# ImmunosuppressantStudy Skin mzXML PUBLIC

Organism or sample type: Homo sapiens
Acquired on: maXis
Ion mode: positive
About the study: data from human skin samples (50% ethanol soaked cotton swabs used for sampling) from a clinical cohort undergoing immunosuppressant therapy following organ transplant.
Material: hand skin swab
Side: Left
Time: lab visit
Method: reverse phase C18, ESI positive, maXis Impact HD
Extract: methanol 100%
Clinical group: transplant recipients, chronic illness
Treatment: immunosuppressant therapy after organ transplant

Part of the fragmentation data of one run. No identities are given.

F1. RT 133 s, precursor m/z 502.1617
(133.102,0.25);
(137.034,0.29);
(154.021,0.27);
(192.042,0.27);
(253.150,0.26);
(267.159,0.26);
(271.037,0.27);
(283.153,0.50);
(313.165,0.25);
(341.202,0.26);
(370.053,0.28);
(499.204,0.36);
(499.236,0.25);
(502.161,1.00)

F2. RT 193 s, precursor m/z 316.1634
(105.070,0.24);
(107.049,1.00);
(108.053,0.19);
(111.084,0.07);
(133.064,0.63);
(134.070,0.09);
(149.098,0.08);
(160.060,0.07);
(199.076,0.11);
(201.104,0.07);
(209.098,0.07);
(211.077,0.12);
(223.075,0.08);
(233.096,0.07)

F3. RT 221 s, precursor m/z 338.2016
(109.065,0.35);
(121.052,0.22);
(129.064,0.23);
(131.089,0.22);
(133.052,0.40);
(134.013,0.24);
(145.099,0.37);
(149.133,0.23);
(183.124,0.23);
(199.087,0.23);
(248.083,0.23);
(264.066,0.23);
(268.988,0.26);
(338.203,1.00)

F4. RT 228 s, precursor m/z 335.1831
(123.046,0.08);
(123.079,0.09);
(125.060,0.08);
(125.095,0.08);
(154.061,0.08);
(163.024,0.09);
(167.072,0.09);
(175.038,0.08);
(191.104,0.09);
(218.105,0.08);
(252.187,0.08);
(259.125,0.12);
(307.200,0.10);
(335.183,1.00)

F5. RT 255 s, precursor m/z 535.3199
(131.083,0.11);
(173.118,0.12);
(175.078,0.14);
(185.081,0.12);
(201.130,0.12);
(293.174,0.13);
(379.217,0.14);
(419.234,0.12);
(421.251,0.13);
(435.264,0.12);
(477.277,0.15);
(479.293,0.13);
(533.303,0.41);
(535.323,1.00)

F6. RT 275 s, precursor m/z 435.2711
(125.096,0.09);
(155.105,0.06);
(227.129,0.14);
(228.130,0.06);
(229.145,0.12);
(236.119,0.06);
(245.140,0.13);
(263.077,0.06);
(291.167,0.05);
(319.188,0.09);
(335.190,0.06);
(433.224,0.08);
(433.258,0.17);
(435.272,1.00)

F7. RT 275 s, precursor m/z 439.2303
(109.104,0.15);
(119.069,0.09);
(135.115,0.12);
(147.114,0.10);
(159.118,0.10);
(183.107,0.10);
(193.158,0.12);
(195.103,0.17);
(246.154,0.11);
(252.124,0.10);
(279.126,0.11);
(436.277,0.35);
(437.251,0.14);
(439.228,1.00)

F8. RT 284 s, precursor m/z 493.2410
(125.066,0.07);
(125.095,0.11);
(135.078,0.08);
(151.114,0.07);
(153.093,0.13);
(167.105,0.07);
(175.146,0.08);
(203.106,0.07);
(227.122,0.08);
(249.114,0.10);
(321.163,0.07);
(491.257,0.12);
(491.301,0.10);
(493.240,1.00)

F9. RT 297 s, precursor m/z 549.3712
(176.111,0.15);
(279.156,0.14);
(350.205,0.13);
(368.208,0.14);
(412.239,0.34);
(413.240,0.13);
(438.275,0.16);
(456.276,0.20);
(468.300,0.56);
(469.302,0.13);
(512.332,0.17);
(531.292,0.14);
(547.354,0.72);
(549.375,1.00)

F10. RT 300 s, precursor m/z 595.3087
(101.058,0.12);
(123.041,0.10);
(187.147,0.10);
(209.078,0.11);
(213.111,0.18);
(227.126,0.11);
(277.218,0.10);
(407.207,0.15);
(409.220,0.24);
(410.224,0.20);
(435.196,0.12);
(593.327,0.27);
(593.358,0.26);
(595.311,1.00)

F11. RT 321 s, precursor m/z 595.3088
(107.087,0.15);
(111.082,0.22);
(125.100,0.18);
(141.090,0.17);
(179.105,0.15);
(245.142,0.18);
(277.179,0.14);
(281.135,0.15);
(337.102,0.36);
(381.224,0.15);
(407.206,0.26);
(538.288,0.16);
(593.327,0.16);
(595.310,1.00)

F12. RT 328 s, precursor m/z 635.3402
(107.088,0.09);
(125.097,0.08);
(135.083,0.10);
(153.096,0.09);
(165.088,0.09);
(227.128,0.28);
(249.111,0.38);
(367.248,0.09);
(409.219,0.15);
(447.234,0.22);
(448.242,0.08);
(475.230,0.11);
(633.360,0.18);
(635.341,1.00)

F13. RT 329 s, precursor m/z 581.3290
(125.094,0.15);
(149.096,0.10);
(165.091,0.10);
(167.106,0.09);
(173.122,0.10);
(211.098,0.10);
(227.130,0.11);
(277.183,0.10);
(371.242,0.17);
(409.220,0.20);
(421.220,0.16);
(422.225,0.09);
(579.350,0.12);
(581.330,1.00)

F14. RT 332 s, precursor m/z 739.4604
(161.098,0.13);
(184.072,0.12);
(191.102,0.13);
(315.139,0.12);
(351.218,0.22);
(353.226,0.26);
(409.220,0.14);
(520.309,0.12);
(667.405,0.18);
(724.440,0.12);
(736.441,0.14);
(737.415,0.19);
(737.461,0.33);
(739.460,1.00)

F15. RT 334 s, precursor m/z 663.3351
(109.102,0.07);
(165.128,0.05);
(184.075,0.09);
(189.115,0.10);
(227.127,0.09);
(249.109,0.16);
(416.232,0.05);
(437.214,0.21);
(455.314,0.06);
(475.233,0.17);
(476.229,0.07);
(661.345,0.05);
(661.402,0.05);
(663.334,1.00)

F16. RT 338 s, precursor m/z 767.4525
(125.096,0.15);
(145.104,0.14);
(184.076,0.19);
(227.123,0.15);
(331.150,0.10);
(341.212,0.10);
(351.145,0.14);
(353.229,0.11);
(438.214,0.12);
(577.327,0.15);
(579.345,0.13);
(764.423,0.11);
(765.439,0.45);
(767.458,1.00)

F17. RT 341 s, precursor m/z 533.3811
(106.080,0.10);
(123.080,0.10);
(151.038,0.09);
(155.106,0.09);
(169.103,0.08);
(221.083,0.08);
(227.134,0.08);
(239.172,0.13);
(248.153,0.08);
(289.213,0.09);
(291.150,0.13);
(345.210,0.10);
(531.364,0.40);
(533.381,1.00)

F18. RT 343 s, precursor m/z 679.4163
(123.083,0.05);
(169.103,0.06);
(191.110,0.06);
(211.095,0.05);
(227.125,0.05);
(253.199,0.06);
(277.056,0.05);
(489.241,0.06);
(491.316,0.11);
(635.392,0.07);
(677.356,0.10);
(677.402,0.09);
(677.465,0.06);
(679.417,1.00)

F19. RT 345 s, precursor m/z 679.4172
(121.059,0.07);
(139.112,0.06);
(151.111,0.06);
(184.075,0.19);
(273.146,0.07);
(353.253,0.07);
(366.182,0.06);
(409.301,0.10);
(471.346,0.08);
(505.279,0.06);
(515.319,0.18);
(517.315,0.08);
(677.369,1.00);
(679.411,0.29)

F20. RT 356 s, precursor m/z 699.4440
(166.131,0.06);
(184.074,0.05);
(193.124,0.06);
(291.214,0.05);
(394.250,0.05);
(424.230,0.05);
(461.273,0.06);
(561.381,0.05);
(605.428,0.13);
(629.299,0.05);
(696.401,0.08);
(696.438,0.06);
(697.426,0.12);
(699.445,1.00)

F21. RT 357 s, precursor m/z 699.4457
(123.114,0.07);
(125.096,0.08);
(184.072,0.08);
(197.079,0.07);
(227.124,0.11);
(233.117,0.07);
(233.149,0.09);
(277.180,0.09);
(371.161,0.11);
(468.298,0.10);
(605.423,0.16);
(696.450,0.09);
(697.421,0.19);
(699.444,1.00)

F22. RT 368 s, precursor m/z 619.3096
(135.116,0.10);
(269.939,0.12);
(283.027,0.10);
(321.239,0.16);
(351.962,0.09);
(369.164,0.10);
(413.980,0.11);
(455.986,0.10);
(475.991,0.15);
(540.003,0.24);
(541.007,0.12);
(558.021,0.29);
(617.316,0.10);
(619.310,1.00)

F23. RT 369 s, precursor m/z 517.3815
(104.108,0.14);
(133.086,0.12);
(171.098,0.16);
(184.073,0.36);
(189.111,0.25);
(209.120,0.11);
(227.126,0.25);
(233.189,0.35);
(239.147,0.11);
(245.134,0.15);
(307.186,0.12);
(311.256,0.41);
(515.368,0.20);
(517.385,1.00)

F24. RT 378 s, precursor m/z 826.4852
(125.099,0.09);
(171.100,0.11);
(184.074,0.07);
(189.112,0.27);
(227.129,0.80);
(228.130,0.08);
(245.104,0.06);
(245.138,1.00);
(246.140,0.16);
(283.262,0.05);
(313.273,0.82);
(314.278,0.35);
(483.368,0.50);
(484.370,0.09)

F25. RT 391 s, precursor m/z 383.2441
(107.069,0.04);
(153.070,0.10);
(159.117,0.04);
(215.020,0.04);
(228.090,0.04);
(229.096,0.04);
(233.035,0.10);
(251.047,0.04);
(283.266,0.05);
(291.058,0.04);
(324.324,0.05);
(327.077,1.00);
(328.085,0.04);
(369.077,0.05)

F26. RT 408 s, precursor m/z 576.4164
(106.051,0.06);
(133.086,0.07);
(143.105,0.06);
(187.148,0.06);
(193.120,0.05);
(256.216,0.05);
(260.288,0.06);
(267.124,0.08);
(323.198,0.06);
(365.262,0.06);
(369.267,0.05);
(573.372,0.06);
(574.373,0.05);
(576.416,1.00)

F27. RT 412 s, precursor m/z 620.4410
(149.094,0.04);
(189.114,0.05);
(199.150,0.04);
(283.263,0.04);
(331.954,0.04);
(417.316,0.04);
(435.332,0.04);
(455.994,0.05);
(475.986,0.03);
(477.987,0.04);
(540.005,0.17);
(558.020,0.04);
(618.412,0.03);
(620.442,1.00)

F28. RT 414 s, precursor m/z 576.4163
(95.085,0.03);
(125.055,0.03);
(133.085,0.03);
(149.129,0.03);
(171.117,0.03);
(172.118,0.03);
(199.099,0.03);
(209.089,0.03);
(265.139,0.03);
(270.316,0.03);
(305.176,0.03);
(397.345,0.03);
(521.373,0.03);
(576.416,1.00)

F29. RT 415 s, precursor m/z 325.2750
(90.946,0.05);
(165.090,0.04);
(167.139,0.05);
(184.202,0.03);
(184.233,0.05);
(186.221,1.00);
(187.224,0.09);
(191.074,0.06);
(211.130,0.05);
(227.078,0.04);
(287.191,0.04)

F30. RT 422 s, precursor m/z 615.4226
(171.098,0.09);
(171.119,0.10);
(183.110,0.10);
(198.105,0.09);
(203.057,0.11);
(279.156,0.13);
(309.276,0.09);
(319.189,0.13);
(359.786,0.10);
(425.781,0.09);
(445.091,0.09);
(460.318,0.09);
(613.404,0.13);
(615.422,1.00)

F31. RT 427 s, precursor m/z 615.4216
(83.050,0.05);
(135.114,0.05);
(159.119,0.06);
(195.100,0.05);
(220.121,0.05);
(231.089,0.05);
(283.269,0.05);
(297.126,0.05);
(303.190,0.08);
(317.171,0.06);
(348.219,0.05);
(439.338,0.06);
(574.393,0.05);
(615.420,1.00)

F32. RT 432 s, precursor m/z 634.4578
(106.074,0.02);
(109.098,0.03);
(123.121,0.03);
(133.100,0.02);
(184.046,0.03);
(184.072,0.05);
(185.039,0.03);
(215.125,0.02);
(225.131,0.03);
(301.323,0.02);
(393.352,0.03);
(553.398,0.02);
(631.419,0.03);
(634.455,1.00)

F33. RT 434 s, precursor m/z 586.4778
(89.058,0.86);
(121.101,0.64);
(133.087,1.00);
(134.085,0.68);
(177.113,0.56);
(211.091,0.44);
(213.165,0.45);
(221.143,0.47);
(277.182,0.68);
(311.295,0.51);
(317.167,0.71);
(371.229,0.44);
(583.897,0.53);
(584.477,0.54)

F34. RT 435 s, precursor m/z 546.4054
(125.093,0.03);
(161.092,0.04);
(169.101,0.03);
(177.155,0.03);
(179.098,0.03);
(188.151,0.03);
(201.126,0.03);
(204.040,0.03);
(233.119,0.07);
(233.183,0.03);
(265.210,0.03);
(281.182,0.03);
(346.245,0.04);
(546.404,1.00)

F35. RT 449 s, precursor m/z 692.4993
(89.059,0.04);
(133.087,0.04);
(177.110,0.05);
(184.075,0.04);
(191.110,0.04);
(227.133,0.04);
(255.236,0.06);
(295.112,0.04);
(311.295,0.05);
(317.174,0.04);
(513.379,0.03);
(689.463,0.05);
(690.451,0.06);
(692.498,1.00)

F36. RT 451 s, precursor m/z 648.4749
(109.103,0.05);
(133.084,0.05);
(149.094,0.04);
(157.009,0.04);
(184.073,0.19);
(208.100,0.04);
(269.258,0.05);
(279.219,0.04);
(367.247,0.05);
(418.216,0.04);
(645.420,0.04);
(646.348,0.05);
(646.479,0.04);
(648.473,1.00)

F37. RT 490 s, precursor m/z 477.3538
(81.075,0.11);
(91.055,0.09);
(107.087,0.09);
(110.105,0.11);
(129.105,0.10);
(143.108,0.09);
(157.086,0.09);
(173.042,0.09);
(178.159,0.09);
(179.108,0.09);
(235.128,0.10);
(417.318,0.10);
(421.215,0.10);
(477.355,1.00)

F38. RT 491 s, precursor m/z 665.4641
(125.095,0.04);
(184.074,0.07);
(211.094,0.09);
(409.221,0.10);
(455.374,0.06);
(477.355,0.12);
(495.267,0.12);
(496.270,0.04);
(505.350,0.11);
(506.353,0.04);
(551.326,0.05);
(663.476,0.10);
(663.556,0.04);
(665.461,1.00)

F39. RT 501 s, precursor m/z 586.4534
(97.066,0.43);
(131.076,0.41);
(139.073,0.43);
(149.098,0.56);
(167.107,0.69);
(195.101,1.00);
(247.171,0.43);
(257.151,0.54);
(293.172,0.74);
(307.188,0.88);
(331.154,0.42);
(332.157,0.42);
(333.169,0.82);
(334.171,0.45)

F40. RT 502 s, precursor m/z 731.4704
(151.077,0.08);
(239.237,0.07);
(249.111,0.46);
(269.248,0.13);
(283.263,0.51);
(311.288,0.08);
(335.148,0.09);
(475.232,0.15);
(505.347,0.10);
(521.377,0.08);
(543.365,0.17);
(544.372,0.07);
(729.493,0.11);
(731.468,1.00)

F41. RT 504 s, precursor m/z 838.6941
(173.073,0.10);
(255.231,0.86);
(256.236,0.22);
(269.249,0.40);
(270.254,0.11);
(283.201,0.09);
(283.263,1.00);
(284.266,0.32);
(309.284,0.11);
(579.351,0.14);
(579.421,0.10);
(835.590,0.53);
(836.594,0.34);
(838.698,0.22)

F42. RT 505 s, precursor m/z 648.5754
(107.084,0.05);
(150.099,0.04);
(227.200,0.20);
(241.216,0.04);
(255.231,1.00);
(256.236,0.22);
(257.237,0.05);
(269.248,0.56);
(270.249,0.14);
(283.266,0.04);
(391.240,0.05);
(469.385,0.04);
(645.479,0.11);
(646.475,0.05)

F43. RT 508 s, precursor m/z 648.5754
(133.086,0.05);
(227.202,0.12);
(239.123,0.03);
(241.215,0.04);
(255.232,1.00);
(256.235,0.19);
(261.188,0.04);
(269.248,0.45);
(270.248,0.10);
(363.214,0.04);
(372.244,0.04);
(391.243,0.03);
(645.468,0.03);
(646.472,0.08)

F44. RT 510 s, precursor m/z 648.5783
(227.203,0.17);
(241.212,0.10);
(249.107,0.06);
(255.232,1.00);
(256.234,0.24);
(269.247,0.50);
(270.250,0.14);
(283.260,0.06);
(391.217,0.05);
(645.477,0.06);
(646.431,0.06);
(646.476,0.09);
(646.923,0.06);
(648.572,0.05)

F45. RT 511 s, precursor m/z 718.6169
(121.101,0.07);
(125.096,0.05);
(149.133,0.05);
(191.175,0.04);
(219.212,0.11);
(237.217,0.05);
(253.215,0.11);
(262.253,0.16);
(263.255,0.11);
(267.232,0.11);
(281.247,1.00);
(282.252,0.21);
(295.265,0.09);
(415.234,0.06)

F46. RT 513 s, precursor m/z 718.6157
(121.099,0.07);
(135.116,0.05);
(219.211,0.08);
(227.129,0.07);
(237.223,0.05);
(253.215,0.09);
(262.252,0.12);
(263.255,0.06);
(267.231,0.08);
(281.246,1.00);
(282.250,0.25);
(295.262,0.07);
(397.217,0.05);
(716.503,0.04)

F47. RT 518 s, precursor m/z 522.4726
(111.080,0.58);
(113.134,0.50);
(117.090,0.51);
(147.126,0.46);
(159.114,0.42);
(162.100,0.42);
(193.140,0.39);
(197.233,0.42);
(235.134,0.47);
(250.141,0.47);
(278.136,0.41);
(308.972,0.44);
(313.313,1.00);
(520.400,0.70)

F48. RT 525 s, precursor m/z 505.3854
(93.064,0.05);
(97.064,0.05);
(115.073,0.05);
(119.086,0.05);
(203.179,0.05);
(221.119,0.05);
(227.202,0.05);
(233.028,0.05);
(255.230,0.09);
(256.238,0.05);
(415.204,0.06);
(437.147,0.05);
(503.280,0.06);
(505.386,1.00)

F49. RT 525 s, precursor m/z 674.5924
(95.085,0.04);
(135.117,0.07);
(219.212,0.07);
(253.216,0.10);
(267.231,0.13);
(281.248,1.00);
(282.250,0.19);
(283.251,0.06);
(295.265,0.12);
(296.267,0.05);
(309.277,0.04);
(317.174,0.05);
(391.244,0.04);
(417.227,0.07)

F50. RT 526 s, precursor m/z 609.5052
(95.084,0.02);
(133.099,0.02);
(139.075,0.02);
(143.108,0.03);
(149.093,0.03);
(167.105,0.02);
(195.102,0.03);
(211.100,0.02);
(275.163,0.02);
(293.174,0.03);
(327.193,0.03);
(577.441,0.02);
(607.447,0.03);
(609.505,1.00)

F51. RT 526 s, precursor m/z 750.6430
(89.058,0.03);
(133.086,0.03);
(177.114,0.04);
(255.232,0.49);
(256.236,0.14);
(269.249,0.35);
(270.250,0.09);
(283.263,1.00);
(284.266,0.21);
(285.271,0.03);
(327.288,0.03);
(748.508,0.04);
(748.546,0.03);
(750.641,0.08)

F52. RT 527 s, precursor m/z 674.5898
(121.101,0.05);
(133.084,0.04);
(135.116,0.06);
(185.152,0.03);
(205.192,0.03);
(219.210,0.11);
(253.215,0.07);
(267.230,0.13);
(268.235,0.03);
(281.246,1.00);
(282.249,0.22);
(283.253,0.03);
(295.263,0.05);
(417.222,0.04)

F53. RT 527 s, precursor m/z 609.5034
(119.087,0.03);
(129.093,0.02);
(151.111,0.03);
(195.103,0.03);
(209.079,0.02);
(255.233,0.02);
(256.235,0.02);
(257.235,0.03);
(275.159,0.03);
(293.174,0.02);
(423.362,0.02);
(606.506,0.02);
(607.443,0.03);
(609.505,1.00)

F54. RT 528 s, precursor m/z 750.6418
(133.086,0.03);
(177.112,0.03);
(255.231,0.59);
(256.235,0.14);
(257.239,0.03);
(269.247,0.30);
(270.249,0.11);
(271.258,0.02);
(283.262,1.00);
(284.266,0.23);
(285.268,0.03);
(747.539,0.02);
(748.509,0.02);
(750.640,0.09)

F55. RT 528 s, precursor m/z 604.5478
(181.080,0.03);
(195.121,0.03);
(227.199,0.11);
(228.203,0.03);
(241.215,0.08);
(255.231,1.00);
(256.234,0.15);
(257.236,0.04);
(269.247,0.45);
(270.250,0.11);
(283.261,0.05);
(317.167,0.04);
(318.174,0.04);
(319.193,0.03)

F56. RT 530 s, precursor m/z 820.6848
(109.099,0.08);
(124.089,0.06);
(177.112,0.06);
(267.234,0.06);
(281.247,1.00);
(282.250,0.20);
(283.254,0.06);
(295.263,0.17);
(309.277,0.79);
(310.281,0.24);
(817.555,0.10);
(818.547,0.10);
(818.585,0.09);
(820.680,0.17)

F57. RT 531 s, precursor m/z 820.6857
(121.100,0.06);
(133.085,0.10);
(177.111,0.09);
(263.240,0.06);
(267.229,0.14);
(281.246,1.00);
(282.253,0.28);
(295.263,0.24);
(309.279,0.52);
(310.282,0.09);
(817.567,0.13);
(818.367,0.06);
(818.583,0.09);
(820.686,0.12)

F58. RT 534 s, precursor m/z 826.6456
(125.097,0.06);
(192.111,0.06);
(193.122,0.05);
(251.183,0.05);
(269.135,0.06);
(282.249,0.18);
(389.255,0.06);
(545.305,0.06);
(561.411,0.06);
(796.556,0.06);
(823.616,0.06);
(824.565,0.06);
(824.603,0.07);
(826.645,1.00)

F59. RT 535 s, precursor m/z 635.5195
(101.070,0.02);
(159.115,0.03);
(183.101,0.04);
(185.131,0.02);
(211.095,0.04);
(233.174,0.02);
(281.248,0.05);
(283.262,0.02);
(310.280,0.02);
(383.216,0.03);
(411.364,0.03);
(423.361,0.02);
(633.465,0.10);
(635.521,1.00)

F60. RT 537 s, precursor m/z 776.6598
(95.087,0.05);
(135.117,0.05);
(281.247,0.74);
(282.251,0.18);
(291.268,0.04);
(295.263,0.16);
(296.268,0.04);
(309.280,1.00);
(310.283,0.25);
(325.278,0.04);
(353.309,0.05);
(773.552,0.08);
(774.557,0.04);
(776.660,0.08)
